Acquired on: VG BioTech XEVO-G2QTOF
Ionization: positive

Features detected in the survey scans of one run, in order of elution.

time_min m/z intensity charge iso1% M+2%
0.07 186.954 6.3e2 - - -
0.16 135.942 5.6e2 - - -
0.20 186.957 1.0e3 - - -
0.21 128.950 7.1e2 1 17 -
0.22 113.963 5.7e2 - - -
0.30 186.957 8.1e2 - - -
0.37 186.956 9.4e2 - - -
0.39 128.950 7.5e2 1 8 -
0.47 135.945 8.9e2 1 8 -
0.63 135.948 6.0e2 - - -
0.63 128.952 7.5e2 - - -
0.67 128.950 7.4e2 1 10 -
0.68 186.956 8.1e2 - - -
0.71 225.992 7.4e2 - - -
0.72 638.894 5.7e2 - - -
0.72 269.952 1.0e3 - - -
0.72 296.944 8.5e2 - - -
0.72 642.890 6.5e2 - - -
0.72 498.904 6.5e2 - - -
0.73 87.993 8.8e2 - - -
0.73 451.904 6.9e2 - - -
0.73 354.929 5.9e2 - - -
0.73 271.950 5.9e2 - - -
0.73 314.953 8.0e2 - - -
0.73 612.889 6.9e2 1 64 -
0.73 242.000 1.6e3 - - -
0.73 385.928 1.2e3 - - -
0.73 68.982 1.2e3 - - -
0.73 265.931 6.4e2 - - -
0.74 410.923 1.8e3 - - -
0.74 269.949 1.7e3 - - -
0.74 243.998 7.3e2 - - -
0.74 639.887 2.1e3 - - -
0.74 496.910 8.4e2 - - -
0.74 525.909 6.5e2 - - -
0.74 66.019 5.9e2 - - -
0.74 641.884 2.0e3 - - -
0.74 270.946 1.9e3 - - -
0.74 412.923 1.1e3 - - -
0.74 116.985 9.3e2 - - -
0.74 82.537 9.2e2 - - -
0.74 386.924 7.0e2 - - -
0.74 265.017 6.7e2 - - -
0.74 94.045 8.0e2 - - -
0.74 450.902 7.6e2 - - -
0.74 298.942 7.5e2 - - -
0.74 610.886 7.4e2 - - -
0.74 220.982 6.9e2 - - -
0.74 452.904 5.6e2 - - -
0.75 524.906 9.4e2 - - -
0.75 82.014 9.1e2 - - -
0.75 88.990 1.1e3 - - -
0.75 240.919 7.3e2 - - -
0.75 286.959 1.1e3 - - -
0.75 612.887 8.5e2 - - -
0.75 204.970 6.4e2 - - -
0.75 642.884 1.4e3 - - -
0.75 498.909 6.2e2 - - -
0.75 411.924 9.6e2 - - -
0.75 87.994 8.7e2 - - -
0.76 226.988 1.3e3 - - -
0.76 296.943 1.1e3 - - -
0.76 642.871 9.2e2 - - -
0.76 125.986 7.2e2 - - -
0.76 219.984 6.7e2 - - -
0.76 185.959 5.7e2 - - -
0.76 203.973 1.4e3 - - -
0.76 134.995 9.1e2 - - -
0.76 271.947 6.4e2 - - -
0.76 133.999 9.7e2 - - -
0.76 296.942 7.9e2 - - -
0.76 73.532 1.1e3 - - -
0.76 198.940 1.0e3 - - -
0.76 525.904 7.2e2 - - -
0.76 107.001 6.1e2 - - -
0.76 227.986 6.0e2 - - -
0.76 204.968 6.0e2 - - -
0.76 185.962 5.8e2 - - -
0.76 219.986 5.7e2 - - -
0.77 115.988 1.0e3 - - -
0.77 450.907 5.8e2 - - -
0.77 226.992 7.8e2 - - -
0.77 263.932 7.9e2 - - -
0.77 149.952 8.1e2 - - -
0.78 286.961 9.0e2 - - -
0.78 130.086 1.2e3 - - -
0.78 147.112 7.6e2 - - -
0.79 350.885 1.7e3 1 26 36
0.79 434.841 9.9e2 - - -
0.79 146.165 5.8e2 - - -
0.79 518.809 1.7e3 1 35 57
0.79 238.903 1.2e3 - - -
0.79 434.847 7.7e2 - - -
0.79 406.841 6.3e2 - - -
0.79 324.863 8.4e2 - - -
0.79 602.776 6.0e2 1 45 80
0.80 490.789 1.6e3 1 16 -
0.80 404.826 1.8e3 - - -
0.80 658.718 6.6e2 - - -
0.80 740.673 6.6e2 - - -
0.80 189.159 1.1e3 - - -
0.80 572.749 8.2e2 - - -
0.81 442.794 8.8e2 - - -
0.81 656.716 8.4e2 - - -
0.81 237.041 1.2e3 - - -
0.81 274.873 9.5e2 - - -
0.81 404.832 7.3e2 - - -
0.81 374.809 1.9e3 - - -
0.81 294.842 1.4e3 - - -
0.81 878.566 1.3e3 - - -
0.81 526.764 1.1e3 - - -
0.81 794.623 1.2e3 1 15 77
0.81 1046.495 7.3e2 - - -
0.82 626.695 2.1e3 - - -
0.82 546.727 1.4e3 - - -
0.82 462.765 1.0e3 - - -
0.82 964.521 9.4e2 1 38 55
0.82 526.747 8.0e2 - - -
0.82 1130.470 7.8e2 1 38 89
0.82 1216.407 7.1e2 1 52 64
0.82 878.596 7.0e2 1 50 -
0.82 628.697 1.3e3 - - -
0.82 710.645 1.2e3 - - -
0.82 964.546 1.1e3 - - -
0.82 963.537 6.4e2 - - -
0.82 376.807 8.2e2 - - -
0.82 962.559 7.4e2 1 46 -
0.82 921.564 5.6e2 1 74 60
0.82 1048.504 8.8e2 - - -
0.82 1300.392 6.0e2 - - -
0.82 294.847 1.3e3 - - -
0.82 291.850 1.3e3 - - -
0.82 880.587 9.7e2 1 19 -
0.83 459.769 5.9e2 - - -
0.83 1046.509 5.8e2 - - -
0.83 251.032 1.4e3 - - -
0.83 716.623 5.8e2 - - -
0.83 632.653 9.7e2 - - -
0.83 249.041 2.1e3 - - -
0.83 380.766 1.6e3 - - -
0.83 548.691 6.2e2 - - -
0.84 251.035 1.3e3 - - -
0.84 296.805 1.2e3 - - -
0.84 214.839 8.8e2 - - -
0.84 349.886 5.7e2 - - -
0.84 214.047 1.5e3 - - -
0.84 293.934 8.2e2 - - -
0.84 466.819 6.4e2 - - -
0.84 714.828 6.4e2 - - -
0.84 462.945 1.4e3 - - -
0.84 351.970 1.4e3 - - -
0.84 546.909 9.9e2 - - -
0.84 390.911 9.9e2 - - -
0.84 306.946 7.8e2 - - -
0.84 306.958 7.0e2 - - -
0.84 247.914 6.1e2 - - -
0.84 382.856 1.3e3 - - -
0.84 548.997 1.2e3 - - -
0.84 214.843 1.2e3 - - -
0.84 342.110 7.9e2 - - -
0.84 380.062 7.2e2 - - -
0.85 224.988 1.4e3 - - -
0.85 207.207 1.1e3 - - -
0.85 189.134 1.3e3 - - -
0.85 167.022 1.9e3 - - -
0.85 336.950 7.2e2 - - -
0.85 243.183 6.8e2 - - -
0.85 348.775 6.4e2 - - -
0.86 222.030 1.5e3 - - -
0.86 342.106 1.4e3 - - -
0.86 309.061 6.1e2 - - -
0.86 174.889 2.0e3 - - -
0.86 189.136 1.2e3 - - -
0.86 170.093 1.2e3 - - -
0.86 160.098 8.6e2 - - -
0.86 156.077 1.1e3 - - -
0.86 310.811 6.6e2 - - -
0.86 298.993 1.7e3 - - -
0.86 517.004 1.6e3 - - -
0.86 101.071 1.5e3 - - -
0.86 106.049 9.8e2 - - -
0.86 160.095 7.9e2 1 8 -
0.87 475.179 2.1e3 - - -
0.87 259.129 8.5e2 1 21 -
0.87 150.075 8.1e2 - - -
0.87 489.198 7.6e2 - - -
0.87 74.024 6.8e2 - - -
0.87 88.039 5.9e2 - - -
0.87 120.065 2.2e3 - - -
0.87 293.142 8.5e2 - - -
0.87 115.086 1.6e3 1 11 -
0.87 490.184 1.2e3 - - -
0.87 517.017 1.0e3 - - -
0.88 109.028 1.1e3 - - -
0.88 177.106 9.4e2 - - -
0.88 81.034 6.4e2 - - -
0.88 113.071 1.3e3 1 8 -
0.88 181.070 1.1e3 - - -
0.88 259.120 1.9e3 - - -
0.88 279.050 7.2e2 - - -
0.89 175.121 5.7e2 - - -
0.89 221.044 7.8e2 - - -
0.89 279.045 8.1e2 - - -
0.89 163.059 5.9e2 - - -
0.90 383.094 8.4e2 - - -
0.90 357.025 5.7e2 - - -
0.90 285.014 1.1e3 - - -
0.90 174.895 8.6e2 - - -
0.90 262.101 7.5e2 - - -
0.90 149.043 7.8e2 - - -
0.90 98.984 1.8e3 - - -
0.90 163.062 7.2e2 - - -
0.91 247.058 2.0e3 1 9 -
0.91 279.049 8.2e2 - - -
0.91 146.081 1.0e3 - - -
0.91 129.065 9.6e2 - - -
0.91 113.000 8.6e2 - - -
0.91 275.104 7.2e2 - - -
0.91 277.032 6.9e2 - - -
0.91 455.118 7.4e2 - - -
0.91 513.122 6.7e2 1 30 -
0.91 181.071 6.7e2 - - -
0.92 173.021 7.1e2 - - -
0.92 307.041 1.5e3 1 9 -
0.92 323.074 7.3e2 - - -
0.92 159.050 6.4e2 - - -
0.92 335.979 5.6e2 - - -
0.92 263.017 1.9e3 - - -
0.92 231.026 1.2e3 - - -
0.92 115.039 7.1e2 - - -
0.92 251.076 6.5e2 - - -
0.93 293.061 8.2e2 - - -
0.93 121.028 7.8e2 - - -
0.93 191.104 6.2e2 - - -
0.93 147.022 7.4e2 - - -
0.93 95.049 1.6e3 1 10 -
0.93 204.087 1.3e3 - - -
0.93 458.189 1.1e3 - - -
0.93 438.048 5.6e2 - - -
0.93 147.063 1.9e3 - - -
0.93 203.048 1.7e3 1 14 -
0.93 69.034 1.1e3 - - -
0.93 475.178 7.8e2 - - -
0.93 97.028 7.7e2 - - -
0.93 543.129 6.7e2 - - -
0.93 83.049 5.7e2 - - -
0.93 261.037 1.0e3 - - -
0.93 238.094 9.1e2 - - -
0.94 631.153 8.0e2 - - -
0.94 127.039 1.6e3 - - -
0.94 176.099 1.2e3 - - -
0.94 220.083 8.7e2 - - -
0.94 188.111 5.7e2 - - -
0.94 411.163 9.4e2 - - -
0.94 464.116 5.8e2 - - -
0.94 377.156 1.5e3 - - -
0.94 238.092 9.9e2 - - -
0.94 174.111 7.6e2 - - -
0.95 185.129 1.1e3 - - -
0.95 274.104 9.8e2 - - -
0.95 247.062 8.8e2 - - -
0.95 161.092 8.4e2 - - -
0.95 526.193 5.8e2 - - -
0.95 303.065 8.0e2 - - -
0.95 114.054 6.0e2 - - -
0.95 205.118 2.0e3 1 10 -
0.95 396.156 1.9e3 1 24 -
0.95 85.028 1.1e3 - - -
0.95 263.019 1.0e3 - - -
0.95 426.163 1.8e3 - - -
0.95 174.113 9.4e2 - - -
0.95 145.049 9.2e2 - - -
0.95 380.170 8.8e2 - - -
0.95 527.208 1.6e3 - - -
0.95 150.078 1.2e3 - - -
0.96 444.171 1.9e3 - - -
0.96 160.096 1.7e3 - - -
0.96 128.107 1.5e3 1 11 -
0.96 394.143 7.6e2 - - -
0.96 228.089 5.9e2 - - -
0.96 206.102 1.3e3 - - -
0.96 148.097 1.3e3 - - -
0.96 497.085 8.0e2 - - -
0.96 526.204 7.0e2 - - -
0.96 294.004 7.0e2 - - -
0.96 348.149 8.8e2 1 28 -
0.96 130.122 7.1e2 - - -
0.96 526.192 5.6e2 - - -
0.96 426.161 1.9e3 - - -
0.96 175.109 1.4e3 - - -
0.96 167.082 1.0e3 - - -
0.96 152.057 9.0e2 - - -
0.96 269.152 7.0e2 - - -
0.96 163.060 6.3e2 - - -
0.96 631.143 6.2e2 - - -
0.96 427.169 6.0e2 - - -
0.96 464.118 1.1e3 1 20 -
0.96 437.177 9.6e2 1 17 -
0.96 424.135 9.1e2 - - -
0.96 114.055 8.5e2 - - -
0.96 128.070 5.8e2 - - -
0.97 69.036 6.0e2 - - -
0.97 381.184 1.7e3 - - -
0.97 383.083 2.1e3 - - -
0.97 231.099 7.2e2 - - -
0.97 437.185 6.9e2 - - -
0.97 527.215 8.8e2 - - -
0.97 139.058 6.7e2 - - -
0.97 495.072 6.5e2 - - -
0.97 613.162 6.2e2 - - -
0.97 411.159 7.8e2 - - -
0.98 664.120 1.7e3 - - -
0.98 263.017 1.3e3 - - -
0.98 256.129 7.8e2 - - -
0.98 104.107 6.8e2 - - -
0.98 394.138 5.7e2 - - -
0.98 382.084 1.7e3 - - -
0.98 460.203 1.5e3 - - -
0.98 408.154 6.5e2 - - -
0.98 462.105 6.3e2 - - -
0.98 147.064 8.2e2 - - -
0.98 578.104 7.3e2 1 44 -
0.99 277.031 5.7e2 - - -
0.99 72.081 1.4e3 - - -
0.99 405.013 9.4e2 - - -
0.99 426.163 9.4e2 - - -
0.99 304.064 6.4e2 - - -
1.00 303.069 7.5e2 - - -
1.00 464.119 6.5e2 - - -
1.00 405.010 1.2e3 - - -
1.00 382.092 7.5e2 - - -
1.01 379.168 1.3e3 - - -
1.01 142.123 1.9e3 - - -
1.02 382.083 9.4e2 - - -
1.02 525.187 6.5e2 - - -
1.03 133.048 5.6e2 - - -
1.03 188.095 5.7e2 - - -
1.04 343.114 6.9e2 - - -
1.04 193.074 5.9e2 - - -
1.05 172.061 8.4e2 - - -
1.05 226.070 6.5e2 - - -
1.05 263.014 6.9e2 - - -
1.05 189.041 5.7e2 - - -
1.08 205.951 9.0e2 - - -
1.08 188.090 1.1e3 - - -
1.09 98.985 6.0e2 - - -
1.10 277.973 9.4e2 - - -
1.11 335.981 6.0e2 - - -
1.12 277.935 6.0e2 - - -
1.12 189.039 6.0e2 - - -
1.13 302.063 8.6e2 1 23 -
1.13 146.081 5.8e2 - - -
1.13 188.092 2.2e3 - - -
1.13 146.117 8.2e2 - - -
1.14 335.983 6.1e2 - - -
1.16 162.076 8.8e2 - - -
1.19 72.081 7.9e2 - - -
1.20 302.064 6.4e2 - - -
1.21 291.952 5.6e2 - - -
1.21 72.082 7.4e2 - - -
1.21 437.973 1.6e3 - - -
1.21 230.990 1.0e3 - - -
1.21 175.024 8.5e2 - - -
1.21 230.993 1.0e3 - - -
1.22 147.028 1.1e3 - - -
1.22 335.942 7.1e2 - - -
1.22 152.057 9.6e2 - - -
1.23 157.013 2.0e3 - - -
1.23 111.008 1.4e3 - - -
1.23 263.957 1.0e3 - - -
1.25 438.982 6.7e2 - - -
1.25 302.064 5.8e2 - - -
1.25 201.956 8.3e2 - - -
1.26 146.118 6.6e2 - - -
1.28 160.060 1.6e3 - - -
1.29 246.097 1.1e3 1 16 -
1.29 172.060 9.3e2 - - -
1.29 128.107 1.2e3 - - -
1.30 124.039 6.0e2 - - -
1.31 160.097 7.1e2 - - -
1.32 160.133 1.2e3 1 12 -
1.32 325.105 5.6e2 - - -
1.33 150.058 1.3e3 1 15 10
1.33 344.112 8.4e2 - - -
1.33 424.141 7.3e2 - - -
1.33 443.160 1.3e3 - - -
1.33 230.993 6.0e2 - - -
1.34 495.066 6.7e2 - - -
1.34 576.089 1.6e3 - - -
1.34 578.106 9.8e2 - - -
1.35 424.147 8.6e2 - - -
1.35 325.103 6.5e2 1 18 -
1.36 578.106 8.0e2 - - -
1.36 444.166 5.7e2 - - -
1.37 188.091 8.0e2 1 12 -
1.37 231.099 6.6e2 - - -
1.37 424.140 5.6e2 - - -
1.37 247.101 6.0e2 - - -
1.38 443.160 6.3e2 - - -
1.38 444.178 5.7e2 - - -
